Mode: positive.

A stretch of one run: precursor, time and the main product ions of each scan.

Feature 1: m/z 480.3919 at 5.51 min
156.117 / 26, 181.117 / 32, 199.167 / 57, 200.116 / 43, 200.174 / 35, 243.237 / 26, 281.294 / 169, 350.266 / 31, 350.317 / 408, 351.321 / 156, 352.325 / 30, 368.314 / 35, 368.343 / 27, 381.132 / 26, 395.242 / 29, 405.165 / 50, 423.178 / 49, 438.396 / 27, 477.336 / 30, 478.406 / 87, 478.851 / 30, 480.388 / 999

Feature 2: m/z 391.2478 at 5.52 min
107.084 / 45, 115.054 / 45, 154.094 / 50, 160.107 / 43, 187.106 / 50, 204.149 / 62, 213.160 / 45, 229.072 / 43, 243.099 / 43, 247.132 / 48, 263.235 / 89, 282.147 / 50, 301.263 / 77, 326.171 / 46, 331.100 / 50, 333.201 / 53, 347.207 / 55, 349.004 / 48, 355.180 / 89, 369.672 / 59, 389.231 / 59, 391.244 / 999

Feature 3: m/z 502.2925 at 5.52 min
87.044 / 175, 132.045 / 95, 133.082 / 127, 155.141 / 143, 156.072 / 111, 199.174 / 200, 201.109 / 108, 225.098 / 490, 239.136 / 102, 265.172 / 118, 273.108 / 115, 336.144 / 99, 350.316 / 999, 351.321 / 299, 371.155 / 111, 419.172 / 127, 458.161 / 99, 486.242 / 105, 499.300 / 124, 499.397 / 102, 499.855 / 108, 500.310 / 175

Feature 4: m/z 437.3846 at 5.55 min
133.080 / 12, 139.086 / 22, 155.082 / 42, 157.097 / 202, 157.121 / 17, 158.101 / 16, 200.141 / 28, 234.148 / 10, 236.195 / 10, 243.157 / 13, 265.107 / 10, 321.110 / 10, 326.327 / 11, 328.711 / 12, 335.138 / 10, 372.166 / 11, 378.986 / 10, 379.723 / 12, 435.277 / 52, 435.319 / 122, 435.370 / 96, 437.386 / 999

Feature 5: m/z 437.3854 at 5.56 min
109.100 / 14, 114.056 / 14, 130.096 / 10, 136.120 / 10, 139.084 / 41, 156.078 / 10, 157.097 / 186, 157.165 / 10, 158.102 / 30, 200.138 / 29, 223.148 / 10, 241.272 / 19, 254.143 / 10, 374.178 / 11, 416.242 / 14, 417.274 / 12, 434.190 / 12, 435.220 / 13, 435.281 / 38, 435.325 / 125, 435.364 / 119, 437.386 / 999

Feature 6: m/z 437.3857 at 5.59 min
92.042 / 10, 125.106 / 11, 133.087 / 15, 137.069 / 9, 139.086 / 18, 155.079 / 15, 157.097 / 197, 158.098 / 11, 175.086 / 8, 183.214 / 8, 200.135 / 19, 217.065 / 8, 237.049 / 12, 269.984 / 9, 281.299 / 11, 325.320 / 25, 384.146 / 8, 394.670 / 11, 435.241 / 29, 435.322 / 137, 435.374 / 137, 437.385 / 999

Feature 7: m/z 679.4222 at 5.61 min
115.073 / 47, 133.086 / 55, 134.089 / 52, 177.111 / 69, 187.148 / 47, 227.204 / 66, 299.256 / 68, 331.164 / 50, 333.212 / 54, 363.183 / 49, 371.146 / 65, 374.329 / 52, 397.220 / 65, 419.172 / 47, 437.270 / 55, 469.270 / 57, 473.298 / 68, 491.308 / 95, 491.342 / 69, 676.423 / 80, 677.365 / 323, 679.420 / 999

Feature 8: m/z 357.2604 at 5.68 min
85.066 / 37, 109.101 / 45, 121.095 / 34, 140.107 / 32, 147.112 / 39, 226.119 / 44, 247.239 / 44, 249.207 / 35, 261.224 / 37, 283.174 / 51, 284.307 / 47, 289.109 / 30, 295.232 / 39, 297.287 / 44, 301.231 / 32, 315.300 / 37, 319.276 / 37, 323.178 / 35, 329.178 / 47, 339.323 / 35, 355.280 / 71, 357.264 / 999

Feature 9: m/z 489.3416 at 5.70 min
147.121 / 45, 240.991 / 44, 241.984 / 46, 258.993 / 52, 260.996 / 56, 277.014 / 79, 278.003 / 57, 294.988 / 50, 383.156 / 114, 401.168 / 358, 402.168 / 81, 419.179 / 638, 420.179 / 131, 421.186 / 84, 424.185 / 152, 425.188 / 51, 437.185 / 431, 442.190 / 331, 443.199 / 85, 444.198 / 74, 487.343 / 93, 489.341 / 999

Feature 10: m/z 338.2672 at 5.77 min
97.057 / 135, 109.102 / 101, 155.076 / 75, 159.067 / 64, 183.035 / 90, 199.113 / 123, 223.203 / 101, 225.159 / 90, 268.264 / 75, 276.283 / 109, 279.260 / 82, 301.222 / 82, 308.143 / 97, 313.215 / 105, 319.223 / 75, 335.788 / 94, 338.264 / 999

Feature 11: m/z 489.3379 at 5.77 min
115.076 / 29, 178.115 / 35, 190.178 / 29, 202.100 / 28, 277.008 / 29, 355.272 / 29, 383.154 / 47, 395.328 / 31, 401.168 / 290, 402.180 / 51, 419.178 / 230, 420.181 / 79, 424.185 / 48, 437.193 / 126, 438.202 / 74, 442.191 / 80, 451.321 / 57, 471.340 / 35, 486.329 / 56, 487.303 / 42, 487.345 / 64, 489.338 / 999

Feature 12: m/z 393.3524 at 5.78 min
83.084 / 371, 93.069 / 357, 111.082 / 400, 116.065 / 314, 121.102 / 314, 125.097 / 342, 195.118 / 799, 209.927 / 328, 235.042 / 328, 255.215 / 300, 275.182 / 328, 281.295 / 999, 282.304 / 314, 293.225 / 357, 297.130 / 300, 350.316 / 342, 359.241 / 328, 379.314 / 342, 382.155 / 500, 387.221 / 342, 389.208 / 357, 391.247 / 913

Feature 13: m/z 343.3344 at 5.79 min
113.072 / 22, 282.281 / 999, 283.285 / 193, 326.306 / 172, 341.263 / 25, 343.333 / 604

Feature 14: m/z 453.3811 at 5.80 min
113.070 / 522, 133.078 / 117, 156.187 / 138, 157.098 / 251, 174.124 / 213, 197.169 / 134, 201.176 / 146, 215.112 / 121, 228.213 / 121, 240.989 / 121, 282.279 / 936, 283.291 / 280, 293.151 / 113, 300.198 / 134, 315.231 / 130, 326.304 / 184, 335.251 / 130, 423.177 / 167, 451.233 / 138, 451.288 / 205, 451.313 / 284, 453.382 / 999

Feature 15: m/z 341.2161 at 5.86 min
85.102 / 52, 91.051 / 50, 95.087 / 21, 158.072 / 21, 227.074 / 20, 255.063 / 23, 282.233 / 22, 282.279 / 999, 283.279 / 109, 321.242 / 22, 326.304 / 155, 339.249 / 30, 339.301 / 203, 341.213 / 51

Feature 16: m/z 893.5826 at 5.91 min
124.081 / 10, 133.087 / 9, 190.040 / 10, 191.119 / 11, 221.127 / 11, 277.186 / 9, 307.270 / 18, 310.131 / 9, 325.321 / 27, 326.328 / 10, 385.172 / 9, 495.352 / 9, 555.322 / 9, 595.326 / 10, 779.489 / 14, 795.536 / 29, 889.487 / 13, 889.653 / 20, 890.628 / 15, 891.527 / 16, 891.629 / 14, 893.580 / 999

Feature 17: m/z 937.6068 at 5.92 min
89.060 / 12, 151.149 / 11, 191.173 / 10, 269.164 / 12, 308.273 / 28, 309.263 / 11, 325.327 / 51, 326.325 / 11, 327.321 / 12, 330.210 / 10, 393.336 / 10, 429.185 / 10, 476.312 / 10, 586.479 / 10, 639.360 / 22, 640.352 / 11, 764.916 / 12, 824.491 / 18, 933.507 / 12, 933.655 / 35, 934.659 / 25, 937.609 / 999

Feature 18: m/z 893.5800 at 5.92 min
177.113 / 7, 246.083 / 8, 263.076 / 8, 286.141 / 7, 307.265 / 25, 308.264 / 10, 319.228 / 7, 325.324 / 31, 326.315 / 11, 710.953 / 9, 779.470 / 8, 795.550 / 7, 854.642 / 6, 872.612 / 6, 889.515 / 9, 889.589 / 16, 889.639 / 51, 890.633 / 15, 891.500 / 8, 891.563 / 11, 891.674 / 6, 893.581 / 999

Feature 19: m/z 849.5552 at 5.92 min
133.084 / 11, 184.073 / 14, 197.117 / 11, 222.149 / 8, 287.067 / 8, 307.262 / 9, 308.269 / 11, 325.324 / 69, 326.337 / 10, 370.236 / 10, 599.424 / 9, 666.920 / 10, 683.904 / 10, 735.469 / 16, 751.514 / 16, 845.587 / 16, 846.538 / 15, 846.603 / 29, 846.862 / 10, 847.523 / 12, 847.598 / 15, 849.555 / 999

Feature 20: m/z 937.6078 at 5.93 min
283.278 / 10, 307.260 / 22, 308.269 / 22, 317.207 / 16, 325.325 / 39, 434.319 / 12, 455.205 / 11, 467.348 / 11, 533.118 / 10, 573.659 / 13, 593.304 / 11, 639.354 / 22, 729.968 / 11, 754.439 / 20, 759.955 / 12, 823.508 / 11, 839.556 / 13, 889.258 / 13, 933.661 / 39, 934.677 / 12, 935.539 / 18, 937.610 / 999

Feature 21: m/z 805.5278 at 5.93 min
184.079 / 15, 245.061 / 11, 307.265 / 11, 325.322 / 25, 415.178 / 14, 416.180 / 13, 433.189 / 46, 507.284 / 15, 579.290 / 12, 621.384 / 13, 622.384 / 14, 691.423 / 44, 707.481 / 13, 773.393 / 26, 775.402 / 22, 801.571 / 28, 801.847 / 12, 802.583 / 24, 803.172 / 15, 803.464 / 34, 803.519 / 26, 805.529 / 999

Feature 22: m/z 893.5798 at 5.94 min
107.094 / 8, 167.106 / 9, 177.113 / 8, 184.070 / 11, 307.263 / 33, 308.267 / 18, 325.319 / 32, 346.331 / 9, 467.017 / 8, 505.303 / 9, 595.348 / 10, 779.476 / 28, 795.535 / 17, 873.584 / 11, 889.624 / 32, 890.473 / 14, 890.532 / 8, 890.562 / 9, 890.625 / 31, 891.643 / 11, 892.043 / 11, 893.580 / 999

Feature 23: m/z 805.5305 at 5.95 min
243.111 / 14, 303.157 / 14, 307.265 / 29, 325.320 / 40, 368.359 / 21, 393.326 / 22, 397.168 / 16, 433.193 / 43, 451.205 / 36, 622.901 / 18, 658.895 / 16, 691.420 / 56, 707.490 / 19, 708.479 / 17, 756.384 / 22, 757.413 / 23, 801.587 / 25, 802.510 / 20, 802.575 / 19, 803.465 / 37, 803.560 / 19, 805.529 / 999

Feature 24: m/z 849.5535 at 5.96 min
125.000 / 19, 161.094 / 12, 209.153 / 16, 307.269 / 13, 308.273 / 14, 325.318 / 83, 326.282 / 13, 326.326 / 23, 333.191 / 18, 385.185 / 16, 499.307 / 12, 551.307 / 17, 666.393 / 15, 667.410 / 14, 735.459 / 28, 736.450 / 19, 798.997 / 13, 845.524 / 21, 845.596 / 28, 846.570 / 15, 847.543 / 16, 849.554 / 999

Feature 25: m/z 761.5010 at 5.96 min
89.060 / 29, 177.113 / 21, 267.162 / 17, 307.272 / 16, 317.213 / 21, 325.322 / 43, 326.324 / 28, 358.256 / 18, 379.228 / 18, 385.185 / 28, 415.177 / 31, 451.203 / 38, 463.261 / 16, 480.772 / 19, 578.861 / 44, 592.314 / 16, 644.030 / 17, 647.394 / 21, 757.479 / 19, 759.433 / 20, 759.513 / 19, 761.501 / 999

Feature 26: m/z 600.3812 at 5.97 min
80.053 / 39, 85.100 / 36, 89.060 / 198, 102.067 / 34, 124.083 / 28, 133.084 / 122, 177.109 / 103, 199.124 / 30, 210.111 / 29, 221.138 / 92, 243.150 / 48, 265.167 / 31, 285.813 / 29, 589.386 / 74, 589.891 / 36, 597.362 / 74, 597.707 / 39, 597.898 / 70, 598.353 / 44, 598.414 / 110, 598.452 / 57, 600.379 / 999

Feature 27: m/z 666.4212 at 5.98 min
89.059 / 65, 99.117 / 33, 117.090 / 38, 131.067 / 36, 133.085 / 129, 144.075 / 49, 177.110 / 107, 188.099 / 38, 213.218 / 42, 221.139 / 102, 243.153 / 35, 257.249 / 36, 647.439 / 46, 655.421 / 73, 656.426 / 60, 662.426 / 47, 663.338 / 35, 663.389 / 114, 663.441 / 46, 663.941 / 188, 664.438 / 182, 666.419 / 999

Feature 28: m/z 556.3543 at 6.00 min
80.054 / 26, 85.102 / 43, 87.045 / 31, 89.059 / 151, 99.115 / 32, 102.067 / 27, 131.070 / 26, 133.085 / 99, 146.095 / 34, 155.099 / 33, 177.113 / 74, 199.124 / 57, 257.253 / 27, 435.928 / 30, 461.261 / 29, 545.365 / 32, 553.338 / 45, 553.844 / 46, 553.879 / 91, 554.367 / 68, 554.665 / 61, 556.351 / 999

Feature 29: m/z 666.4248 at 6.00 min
89.059 / 126, 124.082 / 27, 133.087 / 122, 166.090 / 46, 177.111 / 156, 199.125 / 98, 221.139 / 72, 227.201 / 44, 232.140 / 40, 243.148 / 63, 265.165 / 44, 294.212 / 61, 301.267 / 39, 309.198 / 28, 353.210 / 39, 655.423 / 63, 655.934 / 32, 663.336 / 39, 663.401 / 109, 663.939 / 349, 664.441 / 235, 666.417 / 999

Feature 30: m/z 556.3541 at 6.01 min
85.100 / 44, 89.060 / 57, 99.118 / 26, 117.091 / 32, 133.085 / 198, 144.075 / 32, 155.102 / 33, 175.094 / 27, 177.113 / 101, 199.128 / 49, 221.137 / 49, 232.128 / 26, 243.150 / 59, 257.247 / 25, 272.698 / 30, 545.374 / 26, 545.859 / 50, 553.341 / 66, 553.873 / 102, 554.376 / 44, 554.671 / 23, 556.352 / 999
